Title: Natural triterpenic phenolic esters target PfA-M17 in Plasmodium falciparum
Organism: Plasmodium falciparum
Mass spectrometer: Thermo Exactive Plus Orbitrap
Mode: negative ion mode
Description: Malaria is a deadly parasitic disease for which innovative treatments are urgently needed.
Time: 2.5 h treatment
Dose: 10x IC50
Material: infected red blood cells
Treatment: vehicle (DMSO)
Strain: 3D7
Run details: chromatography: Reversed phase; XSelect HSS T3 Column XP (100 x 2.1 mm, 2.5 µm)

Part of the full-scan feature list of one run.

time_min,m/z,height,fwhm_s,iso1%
1.27,473.071,4.8e5,3,-
1.27,402.035,4.1e5,2,-
1.28,186.037,3.7e6,2,5
1.28,213.048,2.9e6,3,6
1.28,156.027,2.4e6,2,4
1.28,309.066,1.9e6,3,12
1.28,170.042,1.7e6,3,6
1.28,130.050,9.1e5,2,-
1.28,391.069,8.9e5,2,14
1.28,295.051,8.9e5,3,8
1.28,268.040,8.5e5,3,-
1.28,238.029,6.2e5,3,-
1.28,252.045,4.1e5,2,-
1.28,193.064,4.0e5,4,-
1.29,104.035,3.1e6,3,4
1.29,321.078,2.3e6,3,12
1.29,146.064,1.9e6,3,2
1.29,263.096,1.2e6,3,18
1.29,113.035,9.7e5,3,-
1.29,180.058,8.9e5,2,-
1.29,483.098,6.4e5,2,-
1.29,272.085,6.0e5,2,-
1.29,299.095,4.5e5,2,-
1.29,403.081,4.2e5,3,-
1.29,212.053,3.9e5,3,-
1.30,118.050,2.4e6,2,7
1.30,311.108,2.1e6,3,10
1.30,401.095,1.7e6,3,15
1.30,88.040,1.5e6,5,-
1.30,254.087,1.4e6,2,8
1.30,127.051,1.2e6,4,6
1.30,364.114,7.6e5,3,-
1.30,391.125,6.1e5,3,-
1.30,348.119,4.1e5,3,-
1.30,334.104,4.0e5,2,-
1.30,149.044,3.8e5,2,-
1.31,155.001,2.5e6,3,2
1.31,268.102,2.1e6,3,11
1.31,405.140,2.1e6,3,14
1.31,113.024,1.7e6,4,-
1.31,240.079,1.3e6,10,-
1.31,310.113,6.3e5,3,13
1.31,378.130,4.0e5,3,-
1.31,579.172,3.7e5,3,-
1.32,118.050,3.2e6,3,5
1.32,130.050,2.5e6,6,5
1.32,333.077,1.8e6,5,7
1.32,369.143,1.2e6,5,11
1.32,215.031,7.2e5,8,-
1.32,417.136,4.0e5,5,-
1.32,757.248,3.7e5,3,28
1.33,89.024,3.2e6,6,4
1.33,238.090,1.2e6,4,-
1.33,101.024,1.1e6,4,7
1.33,237.189,4.9e5,2,-
1.33,237.054,4.9e5,8,-
1.33,237.127,4.6e5,7,-
1.34,143.034,1.6e6,6,-
1.34,735.267,1.1e6,8,-
1.35,161.044,2.7e6,9,8
1.35,238.088,1.7e6,10,-
1.35,131.046,1.5e6,4,-
1.35,131.034,7.0e5,6,7
1.36,113.024,1.7e6,4,6
1.36,359.118,9.2e5,9,-
1.37,713.285,1.7e6,6,28
1.37,149.044,5.1e5,9,-
1.38,119.034,2.4e6,9,5
1.38,118.050,1.2e6,3,-
1.39,143.034,1.3e6,4,8
1.39,114.055,4.9e5,2,-
1.39,417.141,4.4e5,3,-
1.40,130.050,1.1e6,4,-
1.40,237.101,3.8e5,6,-
1.40,89.024,2.2e6,4,-
1.40,180.058,1.4e6,6,-
1.40,237.064,6.3e5,3,8
1.40,236.991,5.8e5,3,-
1.42,168.042,3.6e6,2,-
1.42,113.024,1.0e6,5,-
1.42,140.011,9.8e5,2,-
1.42,130.050,8.6e5,2,-
1.44,114.055,2.5e6,4,6
1.44,119.034,1.4e6,8,-
1.44,143.034,8.0e5,6,-
1.45,89.024,1.3e6,3,-
1.45,658.253,7.9e5,6,23
1.45,222.014,4.5e5,2,-
1.45,116.928,3.7e5,11,-
1.46,422.141,8.1e5,9,15
1.48,215.032,7.0e5,5,-
1.49,378.108,2.4e6,8,10
1.49,320.073,1.2e6,8,-
1.49,425.144,8.8e5,10,14
1.49,502.158,4.7e5,11,-
1.50,294.118,6.8e5,9,13
1.50,400.090,5.6e5,12,-
1.50,561.173,3.9e5,8,16
1.52,323.076,1.9e6,9,-
1.53,281.029,5.8e5,9,7
1.55,272.089,4.8e5,12,-
1.58,222.014,1.7e6,15,-
1.58,156.990,8.9e5,9,-
1.58,401.095,5.2e5,19,13
1.60,87.044,4.1e6,6,-
1.61,324.081,1.5e6,15,-
1.64,296.133,8.8e5,6,12
1.66,299.136,1.1e6,6,10
1.66,255.131,6.5e5,5,10
1.66,376.150,4.2e5,6,16
1.67,280.076,7.4e5,8,10
1.68,128.071,4.3e5,2,-
1.71,116.928,6.1e5,10,-
1.73,142.019,8.2e5,10,-
1.76,210.074,1.1e6,7,10
1.80,116.928,7.4e5,5,-
1.84,87.045,3.6e6,2,5
1.85,305.021,1.5e6,26,10
1.85,156.990,1.0e6,12,5
1.85,387.024,4.6e5,19,13
1.86,87.044,4.1e6,4,5
1.90,87.044,4.1e6,5,-
1.90,156.990,1.0e6,2,-
1.92,87.045,3.8e6,2,-
1.95,142.019,6.9e5,14,-
1.96,168.066,1.4e6,10,9
1.96,96.969,3.8e5,33,-
1.98,148.043,2.7e6,2,3
2.04,87.044,3.7e6,4,-
2.04,230.045,2.6e6,7,8
2.04,312.048,5.1e5,7,10
2.05,415.181,2.5e6,9,17
2.05,497.184,4.1e5,10,21
2.10,87.044,3.9e6,3,-
2.12,96.969,3.9e5,6,-
2.17,87.044,3.6e6,2,-
2.21,87.044,4.0e6,4,-
2.22,155.001,7.8e5,4,3
2.24,87.045,4.1e6,3,-
2.24,96.969,4.1e5,6,-
2.26,87.044,3.8e6,6,-
2.28,116.928,1.3e6,4,-
2.30,116.928,1.4e6,3,-
2.32,87.044,3.7e6,6,-
2.33,155.001,6.8e5,3,-
2.35,217.002,1.8e6,39,-
2.37,116.928,1.5e6,7,-
2.38,87.045,4.0e6,3,-
2.38,142.019,4.8e5,6,-
2.38,299.004,4.5e5,48,-
2.39,96.969,3.9e5,16,-
2.40,87.044,3.8e6,6,-
2.43,130.087,4.5e5,3,-
2.44,87.044,3.7e6,3,-
2.44,201.024,5.4e5,73,-
2.44,142.019,4.6e5,14,-
2.45,87.044,3.7e6,4,-
2.45,158.938,3.9e5,46,2
2.48,87.044,3.6e6,7,-
2.48,131.090,1.2e6,2,-
2.53,283.162,2.5e6,5,14
2.53,226.074,7.4e5,8,6
2.53,294.092,5.9e5,11,12
2.54,261.180,5.0e5,5,12
2.58,131.090,3.0e6,4,-
2.59,155.001,5.9e5,4,-
2.61,132.011,4.2e5,4,4
2.62,253.085,3.8e6,5,8
2.65,87.044,3.7e6,3,-
2.67,155.001,6.9e5,14,-
2.67,249.977,5.4e5,74,-
2.67,156.990,4.4e5,11,-
2.67,96.969,3.9e5,8,-
2.68,87.045,3.6e6,2,-
2.69,387.115,1.7e6,26,14
2.69,150.041,4.0e5,7,5
2.70,87.044,3.6e6,7,-
2.75,283.162,2.4e6,5,13
2.75,226.074,8.6e5,8,-
2.75,261.180,7.1e5,5,16
2.78,131.090,3.7e6,4,-
2.79,87.044,3.5e6,8,-
2.79,333.141,8.3e5,3,14
2.79,96.969,3.8e5,8,-
2.80,311.159,4.7e5,6,25
2.83,383.120,4.8e5,6,21
2.83,276.053,3.8e5,8,10
2.85,262.068,1.6e6,8,11
2.89,87.044,3.4e6,4,-
2.91,87.044,3.5e6,2,-
2.92,155.001,6.9e5,5,-
2.93,87.044,3.6e6,6,-
2.97,217.033,1.4e6,7,8
2.98,87.044,3.5e6,4,-
2.98,96.969,3.7e5,6,-
3.01,87.044,3.9e6,3,-
3.04,87.045,3.6e6,3,-
3.07,87.044,3.7e6,6,-
3.12,87.044,3.9e6,2,-
3.12,96.969,4.0e5,13,-
3.15,87.044,3.8e6,3,-
3.17,155.001,7.4e5,3,-
3.19,87.044,3.8e6,5,-
3.20,217.002,2.1e6,23,-
3.21,305.021,4.2e5,30,9
3.23,223.019,1.3e6,23,-
3.27,87.044,3.7e6,6,-
3.28,116.928,1.3e6,7,-
3.29,201.024,5.8e5,38,8
3.30,87.045,3.5e6,3,-
3.30,155.001,7.7e5,3,-
3.31,223.019,1.3e6,12,-
3.31,249.977,6.0e5,40,8
3.31,156.990,4.4e5,30,-
3.32,189.051,1.5e6,10,6
3.32,96.969,3.9e5,6,-
3.33,299.004,4.2e5,38,10
3.33,232.974,4.1e5,44,8
3.37,87.044,3.9e6,5,-
3.39,155.001,8.0e5,17,-
3.39,96.969,3.8e5,6,-
3.41,87.045,3.5e6,3,-
3.43,335.088,4.1e5,7,11
3.45,146.045,3.4e6,3,9
3.45,253.085,2.8e6,9,8
3.46,87.044,3.5e6,4,-
3.46,155.001,6.7e5,2,-
3.47,128.035,6.3e5,2,-
3.50,168.027,9.0e5,3,7
3.51,250.029,6.0e5,7,8
3.52,87.044,3.5e6,9,-
3.55,128.035,4.1e6,2,5
3.55,228.048,2.6e6,12,-
3.55,168.027,1.1e6,6,-
3.55,160.934,5.4e5,8,-
3.56,337.061,8.2e5,23,13
3.56,102.055,7.3e5,4,-
3.58,146.042,1.6e6,5,-
3.58,219.061,3.8e5,5,13
3.61,87.044,3.2e6,4,-
3.62,102.055,1.1e6,3,4
3.63,484.113,4.5e5,17,-
3.66,245.970,7.3e5,12,7
3.67,293.097,4.1e6,12,13
3.67,116.928,1.5e6,25,-
3.67,102.055,1.4e6,8,-
3.67,129.038,6.5e5,5,12
3.69,147.042,6.5e5,14,-
3.72,244.021,5.0e5,21,-
3.73,102.055,1.3e6,2,4
3.74,87.044,3.1e6,7,-
3.75,102.056,9.2e5,5,-
3.76,146.094,3.8e5,7,-
3.78,146.048,1.5e6,3,4
3.78,116.928,1.3e6,5,-
3.78,160.935,4.2e5,4,-
3.79,217.002,8.3e5,5,-
3.81,168.027,1.1e6,8,7
3.82,116.928,1.1e6,24,-
3.83,141.016,3.3e6,7,5
3.84,87.044,3.0e6,4,-
3.84,244.012,3.8e5,14,-
3.85,128.035,2.9e6,4,-
3.86,146.048,6.6e5,4,-
3.86,132.029,5.0e5,2,-
3.86,160.935,4.0e5,4,-
3.89,132.029,2.0e6,2,-
3.89,250.029,5.3e5,10,8
3.90,217.002,1.5e6,7,-
3.91,223.019,5.0e5,12,-
3.92,87.044,3.1e6,11,-
3.92,137.040,7.7e5,2,-
3.94,88.040,3.8e5,3,-
3.97,137.040,2.4e6,3,-
3.98,88.040,7.3e5,2,-
3.98,301.064,5.5e5,9,10
3.99,141.016,3.5e6,4,-
4.01,88.040,1.7e6,5,-
4.01,219.042,4.2e5,5,-
4.03,115.003,9.1e5,5,-
4.03,132.027,5.6e5,4,-
4.05,87.044,3.2e6,5,-
4.05,133.033,1.8e6,3,-
4.08,87.044,3.1e6,4,-
4.11,88.040,2.2e6,4,4
4.11,119.016,5.3e5,5,-
4.12,115.003,1.5e6,9,6
4.12,292.058,1.4e6,12,5
4.12,265.066,4.1e5,9,11
4.13,287.048,2.8e6,12,10
4.13,87.044,2.7e6,3,-
4.13,219.042,4.1e5,6,-
4.15,88.040,2.2e6,4,-
4.15,114.019,4.9e5,11,5
4.16,214.032,1.7e6,23,-
4.16,171.040,6.6e5,4,-
4.17,115.003,1.2e6,2,-
4.19,88.040,1.6e6,2,-
4.21,116.928,7.9e5,3,-
4.24,87.044,3.0e6,2,-
4.24,88.040,1.2e6,7,-
4.24,243.097,7.9e5,13,11
4.24,116.928,7.1e5,4,-
4.25,236.014,3.8e5,12,-
4.26,189.051,1.0e6,11,7
4.27,171.040,1.4e6,10,7
4.28,141.016,4.1e6,3,-
4.28,87.045,3.1e6,2,-
4.30,87.044,3.3e6,6,-
4.34,382.171,1.1e6,9,17
4.36,146.045,9.0e5,3,-
4.40,246.072,8.6e5,13,9
4.43,87.044,3.3e6,4,-
4.44,87.044,3.3e6,6,-
4.45,217.002,2.1e6,17,-
4.45,155.001,8.4e5,24,-
4.46,87.044,3.2e6,2,-
4.46,132.029,2.6e6,6,-
4.48,146.045,7.0e5,4,-
4.50,87.044,3.4e6,3,-
4.52,208.911,5.1e5,3,-
4.53,132.029,1.4e6,2,-
4.54,87.044,3.5e6,3,-
4.56,132.029,1.1e6,9,-
4.57,87.044,3.3e6,4,-
4.65,87.044,3.5e6,8,-
4.68,223.019,8.3e5,38,8
4.70,217.002,2.3e6,24,-
4.71,87.045,3.3e6,3,-
4.71,146.045,5.8e5,12,-
4.72,116.928,7.1e5,19,-
4.73,96.969,4.0e5,5,-
4.76,155.001,8.8e5,16,3
4.76,132.029,4.7e5,21,-
4.76,96.969,4.1e5,4,-
4.78,233.076,5.5e5,13,-
4.80,155.001,8.7e5,10,3
4.81,87.044,3.3e6,2,-
4.83,96.969,4.3e5,4,-
4.89,87.044,3.5e6,7,-
4.89,96.969,4.3e5,10,-
4.93,217.002,2.2e6,7,-
4.93,155.001,8.2e5,3,-
4.96,116.928,6.6e5,8,-
4.97,87.044,3.5e6,2,5
4.99,87.044,3.3e6,2,-
5.01,87.044,3.3e6,2,-
5.04,217.002,2.8e6,20,7
5.04,223.019,8.4e5,69,-
5.04,299.004,4.5e5,101,-
5.04,146.045,3.9e5,35,-
5.05,333.057,4.7e5,9,10
5.06,116.928,6.0e5,6,-
5.08,201.024,7.3e5,155,-
5.10,290.098,4.5e5,14,12
5.13,155.001,7.6e5,3,-
5.16,258.037,1.0e6,11,7
5.19,241.011,3.1e6,11,7
5.23,116.928,6.1e5,21,-
5.38,217.002,2.7e6,26,-
5.48,116.928,5.8e5,12,-
5.63,427.074,3.8e5,17,-
5.64,447.060,5.5e5,17,13
5.65,196.053,4.6e5,17,21
5.67,426.082,5.8e5,18,13
5.69,155.001,7.8e5,7,-
5.69,277.052,4.5e5,18,-
5.70,116.928,5.8e5,7,-
5.76,155.001,6.8e5,4,-
5.83,155.001,7.4e5,3,-
5.84,217.002,2.4e6,52,-
5.84,116.928,5.5e5,10,-
5.84,314.977,4.7e5,73,-
5.88,155.001,7.5e5,4,-
5.89,179.055,9.8e5,9,7
5.92,116.928,5.2e5,4,-
5.94,249.977,1.1e6,148,7
5.95,158.118,4.6e5,88,-
5.95,135.029,3.8e5,12,5
5.97,164.071,2.6e6,3,-
6.05,116.928,4.9e5,5,-
6.07,165.074,2.0e6,7,4
6.08,246.073,1.3e6,9,12
6.08,247.092,7.2e5,11,10
6.10,87.045,2.7e6,3,-
6.11,116.928,4.7e5,3,-
6.13,155.001,7.8e5,3,-
6.17,141.016,3.7e6,7,-
6.20,155.001,7.8e5,4,-
6.25,155.001,8.6e5,6,-
6.26,141.016,3.9e6,7,-
6.26,87.044,3.2e6,7,-
6.28,547.118,7.8e5,10,17
6.28,267.072,4.8e5,7,11
6.31,141.016,3.7e6,3,-
6.31,155.001,7.6e5,4,-
6.33,87.045,3.0e6,3,-
6.37,269.074,6.9e5,8,11
6.38,155.001,7.2e5,3,-
6.38,176.055,3.8e5,8,8
